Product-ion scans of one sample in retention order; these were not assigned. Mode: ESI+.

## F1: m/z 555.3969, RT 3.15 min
59.0677 5
309.2155 9
372.1352 3
537.2969 12
555.3926 100

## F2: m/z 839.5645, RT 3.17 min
184.0710 6
309.2101 20
323.2344 6
327.2212 6
383.2500 6
495.2506 6
555.2128 14
691.3925 4
738.4648 5
765.4617 6
766.4406 44
779.4571 7
779.4812 10
779.5187 10
803.4428 16
821.5197 12
821.5573 12
839.5719 100

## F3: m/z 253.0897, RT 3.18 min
59.0642 46
116.9686 83
134.9790 9
152.9880 3
195.0362 100
253.0892 6

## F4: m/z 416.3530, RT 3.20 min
83.0902 3
121.0979 3
152.0717 2
160.1155 6
178.0829 2
217.0211 7
301.1429 2
303.0836 16
304.0858 11
311.2605 7
336.3448 2
416.3520 100

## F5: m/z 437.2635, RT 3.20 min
59.0643 30
127.0868 5
201.0474 67
243.0885 100
419.4074 18
437.2680 63

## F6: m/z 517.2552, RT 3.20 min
146.8729 3
148.8879 5
232.9824 30
250.9948 7
309.2144 2
323.2212 4
415.1632 3
517.2568 100

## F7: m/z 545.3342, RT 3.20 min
195.0410 5
201.0441 100
217.0185 26
217.0373 5
219.0568 17
232.9829 10
239.0016 3
309.2058 6
350.3014 13
351.3098 24
485.3430 7
485.3672 10
545.3354 96

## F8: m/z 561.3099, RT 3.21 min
217.0167 100
367.2813 5
501.2828 13

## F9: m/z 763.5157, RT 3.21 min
309.2111 17
327.2237 2
383.2497 9
401.2587 7
419.2227 6
475.2955 3
579.4054 1
579.4716 1
635.4908 12
653.5019 17
703.4859 1
704.4675 1
705.4808 2
727.5410 27
761.1002 1
763.5165 100

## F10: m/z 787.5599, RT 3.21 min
309.2104 13
327.2199 2
383.2476 6
401.2577 4
443.2697 52
635.4932 3
653.5009 6
727.5374 21
787.5629 100

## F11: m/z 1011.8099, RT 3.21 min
309.2099 5
635.4904 3
667.5198 90
727.5394 12
1011.8132 100

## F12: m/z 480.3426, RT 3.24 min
181.1105 8
195.0387 20
223.0712 17
281.0570 5
297.0763 15
308.3298 26
338.1930 19
379.2282 6
439.2045 24
439.3088 12
444.3838 37
462.3242 12
462.3975 100

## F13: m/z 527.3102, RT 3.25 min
201.1646 1
227.1761 3
229.1417 2
230.1455 6
239.1043 5
241.1256 1
301.2179 18
301.2411 2
423.2370 4
481.3051 25
481.3225 5
481.3383 2
509.4378 1
527.3149 100

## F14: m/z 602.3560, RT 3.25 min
166.0283 1
195.0377 1
217.0202 16
219.1721 5
221.1750 11
250.1792 11
250.1971 1
266.1674 4
294.1719 1
362.3018 8
384.1931 4
408.3116 13
482.2242 3
501.1460 1
501.2818 1
542.1434 3
600.4712 2
602.3546 100

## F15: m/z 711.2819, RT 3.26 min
232.9809 5
324.9085 13
427.0125 100
445.0230 10
711.2831 90

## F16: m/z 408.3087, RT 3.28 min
81.0201 18
94.0277 7
149.0257 9
178.1213 12
192.1336 8
195.0367 5
206.1519 14
214.1537 11
220.1693 8
221.1762 87
236.1748 6
250.1788 100
266.1703 31
307.2473 33
325.1542 7
326.2250 5
362.3003 28
408.3117 74

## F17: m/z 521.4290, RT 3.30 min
59.0648 38
116.9708 6
193.0853 17
195.0343 55
293.2097 7
293.2206 8
323.2259 6
327.1560 11
327.2300 11
432.3496 13
439.2315 13
443.3544 33
445.3694 7
485.3951 7
503.3735 29
503.3921 39
504.3478 14
521.4288 100

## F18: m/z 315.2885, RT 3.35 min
75.0483 88
114.9541 27
116.9652 27
169.0630 33
172.1010 100
255.2046 81

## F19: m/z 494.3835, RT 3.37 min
121.0670 11
142.0885 6
191.1118 10
195.0427 7
202.1452 14
224.1269 11
388.3681 19
416.3567 20
417.3352 15
434.2187 5
434.3648 78
453.3925 25
458.3581 8
476.3781 84
494.3893 100

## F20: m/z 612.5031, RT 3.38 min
71.0900 1
71.1037 1
89.0579 3
133.0869 12
313.3210 2
371.2388 5
384.2398 2
428.9803 7
487.0640 4
577.4563 3
595.4600 4
595.4869 24
612.5020 100

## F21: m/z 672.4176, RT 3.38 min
116.9694 5
195.0356 25
442.3787 12
449.3631 4
460.3816 100
478.3882 96
618.0079 7
672.4243 65

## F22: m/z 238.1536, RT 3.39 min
84.0839 28
112.0522 25
116.9689 97
117.9708 27
126.0975 15
137.0340 6
137.0727 24
154.0962 6
155.0813 8
195.0312 28
195.0399 9
196.0399 100
196.0813 14
196.1095 33
196.1210 10
196.1413 38
196.1515 24
221.1372 10

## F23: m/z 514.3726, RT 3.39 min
69.0721 3
81.0719 4
123.1156 14
137.1303 14
138.0715 15
151.1523 5
153.0896 2
183.0650 11
320.1543 7
333.3158 15
375.3149 8
375.3275 15
376.2969 4
445.3321 13
479.3736 4
514.3698 100

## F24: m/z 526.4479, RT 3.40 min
83.0886 4
95.0880 7
111.1209 2
167.0716 9
229.1460 7
269.1003 61
337.2710 21
337.2915 9
445.3633 20
463.3811 69
491.3420 15
491.3739 36
509.3526 10
526.4482 100

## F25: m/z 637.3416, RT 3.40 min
147.1162 1
165.0302 2
241.0633 1
297.1256 2
337.0221 1
353.1866 11
393.0891 1
431.1770 1
525.1830 1
525.2157 2
581.2361 3
581.2759 13
635.2924 1
635.3458 1
637.3380 100

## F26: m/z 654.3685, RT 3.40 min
353.1865 6
581.2378 4
581.2758 14
637.3359 100
654.3620 19

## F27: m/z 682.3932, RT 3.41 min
232.9864 4
297.1333 20
353.1837 5
359.0400 10
470.3976 8
488.3994 59
525.2145 12
581.2347 23
581.2809 20
622.0326 6
637.3107 6
637.3426 100
638.2162 10
664.4577 7

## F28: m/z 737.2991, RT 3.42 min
146.8768 3
232.9811 5
427.0079 88
445.0241 6
659.2465 3
677.3264 18
734.9925 7
737.2925 100

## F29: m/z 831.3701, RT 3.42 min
116.9665 2
134.9777 1
195.0358 35
442.9960 3
603.0316 1
618.0037 3
619.0125 13
637.0283 4
637.3456 13
637.4022 1
813.0297 3
813.0576 4
813.2971 1
813.3856 1
831.3674 100

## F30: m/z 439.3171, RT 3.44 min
59.0712 5
85.0826 5
149.1337 18
175.1477 2
195.0375 11
205.1236 7
213.1259 15
215.1074 2
273.1791 8
289.1816 9
305.2120 6
305.2186 12
379.2558 32
393.3282 3
421.2934 14
421.3426 7
421.3557 10
439.3195 100

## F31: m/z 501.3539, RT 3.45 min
142.0745 2
161.0902 4
177.0843 4
403.3586 22
407.2541 13
417.3813 15
441.2923 12
460.3456 14
501.3569 100

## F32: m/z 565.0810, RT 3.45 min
116.9687 3
195.0356 23
268.9496 3
310.9966 6
329.0075 13
371.0543 100
565.0839 9

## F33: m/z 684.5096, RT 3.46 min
325.1158 10
385.2085 6
385.2237 17
493.3809 38
509.3866 19
649.4583 50
649.4882 36
684.5066 100

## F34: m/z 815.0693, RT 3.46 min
324.9061 11
427.0120 38
603.0299 100
619.0587 4
621.0413 97
797.0525 50
815.0723 55

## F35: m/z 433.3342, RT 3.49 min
69.0880 5
116.9670 2
134.9791 2
153.0570 53
193.0896 11
195.0351 57
195.0636 9
209.1135 42
217.0132 12
237.0787 5
238.9995 24
239.0903 29
373.2563 16
415.3469 8
415.3612 4
433.3277 100

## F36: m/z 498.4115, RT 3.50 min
139.0767 4
167.0718 6
177.0910 17
337.2380 3
385.3435 6
399.3591 8
403.3558 16
417.3664 10
419.3467 4
427.3538 10
445.3099 3
445.3695 47
463.3777 100

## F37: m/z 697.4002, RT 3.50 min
59.0636 3
198.8904 3
217.0186 74
485.3670 13
503.3699 100
581.2418 10
635.2247 8
637.2314 8
637.3067 56
697.3904 50

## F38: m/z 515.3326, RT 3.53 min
195.0371 3
231.0947 5
237.0815 2
453.3296 15
471.3320 10
471.3485 3
515.3311 100

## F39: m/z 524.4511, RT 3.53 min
133.0845 4
177.1095 12
184.0747 47
195.1228 3
283.1766 8
464.2778 5
507.4193 100
524.4520 83

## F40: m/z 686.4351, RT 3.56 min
121.0618 2
187.1062 1
195.0428 2
281.0498 2
281.0746 2
293.2084 2
341.3015 4
355.0760 3
545.4148 35
545.4689 1
571.4376 1
592.2781 1
598.3787 4
668.4122 2
686.4418 100

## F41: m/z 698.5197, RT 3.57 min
227.1296 5
229.1457 4
311.2938 10
399.2363 7
491.3723 3
493.3896 7
504.3759 4
504.4077 4
509.3737 3
529.4044 4
638.3021 5
638.3204 5
656.3098 19
656.3574 4
663.4825 17
680.4848 3
681.5063 12
698.5243 100

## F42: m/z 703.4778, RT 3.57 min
195.0334 2
335.2242 1
373.2348 2
421.2219 1
446.2657 1
463.2672 1
475.2647 2
502.3560 3
509.2968 11
563.3550 1
585.3671 1
587.3952 1
597.3704 2
615.3865 13
685.2141 1
685.4586 6
701.2138 1
703.4769 100

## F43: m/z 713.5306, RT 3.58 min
59.0627 3
417.3067 1
519.3643 3
597.2457 1
653.2945 7
713.5284 100

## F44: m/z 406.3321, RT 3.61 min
84.0856 8
116.9707 8
124.0703 4
161.0588 2
167.1036 4
170.1305 2
179.0767 7
195.0323 12
196.0409 23
212.1390 22
224.1228 7
240.1253 3
297.0824 11
365.3230 41
406.3298 100

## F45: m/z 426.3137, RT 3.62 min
145.1017 4
190.9296 6
195.0340 4
195.0451 5
243.1016 31
258.1216 11
258.1279 3
299.1697 7
314.1880 26
355.2298 5
370.2521 100

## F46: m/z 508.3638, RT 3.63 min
104.1118 13
114.0559 80
116.9677 34
156.0720 16
195.0347 100
195.0606 36
232.9886 19
266.1360 42

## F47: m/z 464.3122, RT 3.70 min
181.0248 5
223.0795 4
423.3232 100
446.3622 16
447.1128 17
447.2838 75

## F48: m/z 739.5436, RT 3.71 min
59.0634 3
598.4857 1
704.4741 2
721.5414 8
739.5411 100

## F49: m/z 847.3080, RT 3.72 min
116.9710 5
195.0364 100
440.9949 5
785.2484 4
787.2597 5
847.3065 93

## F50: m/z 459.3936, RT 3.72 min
133.0976 9
201.1335 46
219.0986 24
417.3295 33
424.3212 100
424.3535 67

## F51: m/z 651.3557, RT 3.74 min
165.0305 2
195.0374 5
297.1228 2
353.1864 9
530.9445 2
539.2310 14
595.2892 18
595.3275 1
615.3042 2
651.3586 100

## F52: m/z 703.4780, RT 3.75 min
184.0717 3
195.0345 3
391.2417 3
421.2187 2
509.3016 14
643.4334 4
685.3318 8
703.4783 100

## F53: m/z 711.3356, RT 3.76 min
59.0718 3
427.0191 5
517.3464 100
607.0704 5

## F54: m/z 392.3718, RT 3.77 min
57.0720 5
71.0888 3
89.0622 10
116.9675 4
133.0878 7
149.0245 100
150.0269 57
151.0967 13
167.0343 16
168.0372 9
195.0364 11
196.0356 8
197.0437 3
262.1470 3
280.1572 11
280.1840 4
375.3469 95
392.3709 25

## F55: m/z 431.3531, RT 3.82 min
116.9682 24
134.9798 4
195.0360 74
237.0826 100

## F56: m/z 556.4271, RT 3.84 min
59.0641 9
60.0885 6
120.0812 6
149.0937 5
225.1151 6
257.1363 12
373.0981 26
381.2986 4
383.3120 29
419.3591 4
442.3641 16
461.3680 28
479.3606 12
494.3828 8
496.3404 12
521.3755 56
538.4285 22
556.4249 100

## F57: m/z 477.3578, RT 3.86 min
125.0581 9
153.0594 14
191.1058 12
195.0367 8
208.1160 4
259.1700 18
361.2709 5
379.3427 16
389.3535 5
417.1493 6
417.3380 23
417.3654 6
431.3596 6
459.3357 18
477.3618 100

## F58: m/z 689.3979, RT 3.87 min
59.0619 5
116.9670 9
195.0352 100
629.3782 11
689.4053 68

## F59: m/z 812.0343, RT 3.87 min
441.9840 11
533.9102 3
575.9537 4
618.0024 100
618.1788 5
812.0287 26

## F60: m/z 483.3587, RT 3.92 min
59.0622 10
177.1562 1
363.2485 3
466.3920 2
483.3638 100

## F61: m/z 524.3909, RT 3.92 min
75.0459 1
184.0799 18
343.0105 9
447.1108 4
447.3510 5
464.3531 4
506.3610 8
506.3801 3
507.4071 23
524.3868 100

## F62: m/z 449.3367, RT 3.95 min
59.0631 25
59.0668 16
95.0921 7
116.9608 8
116.9676 12
116.9770 9
195.0333 62
244.8223 8
255.0011 56
273.0132 12
366.1722 19
372.9822 17
388.9673 23
389.0546 10
403.3664 44
431.0149 86
431.3613 45
449.3326 100

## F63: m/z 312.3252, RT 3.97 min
58.0698 1
118.0881 16
130.1432 1
253.1218 1
312.3257 100

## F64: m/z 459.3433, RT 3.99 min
59.0640 6
123.1198 45
134.9723 28
217.1225 12
371.1792 78
398.9888 65
399.3143 48
414.9755 66
423.3245 67
423.3535 33
424.3272 67
424.3627 100
441.3249 51
442.3463 85

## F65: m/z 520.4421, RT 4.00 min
59.0666 8
116.9671 29
134.9789 10
165.0944 8
195.0352 100
195.0603 3
196.0395 41
462.3919 26
502.3754 26

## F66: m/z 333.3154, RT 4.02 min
195.0347 8
237.0831 4
314.9770 15
315.2988 10
333.3184 100

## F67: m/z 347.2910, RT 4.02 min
346.1959 10
347.1643 10
347.2505 3
347.2898 100

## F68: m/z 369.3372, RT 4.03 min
81.0693 32
85.0685 98
85.0731 16
95.0906 52
127.0909 100
147.1189 32

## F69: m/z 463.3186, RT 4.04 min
151.0753 9
156.0665 3
165.0883 5
166.0871 6
166.0979 4
167.0882 8
203.1058 6
204.1104 7
217.1209 3
428.3640 23
444.3871 4
445.3890 100
446.3754 17
463.3211 26

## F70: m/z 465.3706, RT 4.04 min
83.0853 1
99.1159 1
175.1053 4
177.0886 7
364.2600 3
423.1868 4
430.3806 10
432.0764 3
447.3897 18
448.3912 1
465.3717 100

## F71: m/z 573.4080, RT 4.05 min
59.0647 16
116.9687 6
152.9891 3
195.0361 48
379.3346 7
513.3267 10
513.3539 3
573.4116 100

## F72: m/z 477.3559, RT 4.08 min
137.1378 7
153.0538 9
163.0754 8
165.0919 12
177.1676 7
195.0319 8
231.1447 11
291.2104 12
305.2133 10
319.1906 13
389.3000 24
389.3193 23
393.1944 7
409.3587 15
417.3481 26
441.3589 19
459.3245 27
477.3535 100

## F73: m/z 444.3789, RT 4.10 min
69.0692 2
71.0523 7
83.0868 2
145.0876 23
151.0743 3
166.0849 4
175.0832 3
175.1074 3
178.0821 6
189.0903 3
203.1085 6
339.2930 34
409.3307 75
409.3565 12
426.3802 3
427.3461 18
444.3811 100

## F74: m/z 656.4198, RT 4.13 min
116.9699 9
195.0366 100
196.0401 4
203.1071 5
403.3460 3
444.3833 22
445.3690 7
462.3942 44
583.2641 3
587.4715 3
603.4775 6
639.3099 12
656.4230 64

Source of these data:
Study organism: Homo sapiens/Rattus norvegicus
Study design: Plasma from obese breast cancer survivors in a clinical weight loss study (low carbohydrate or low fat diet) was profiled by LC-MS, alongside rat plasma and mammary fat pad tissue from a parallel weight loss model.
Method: QTOF positive mode
Title: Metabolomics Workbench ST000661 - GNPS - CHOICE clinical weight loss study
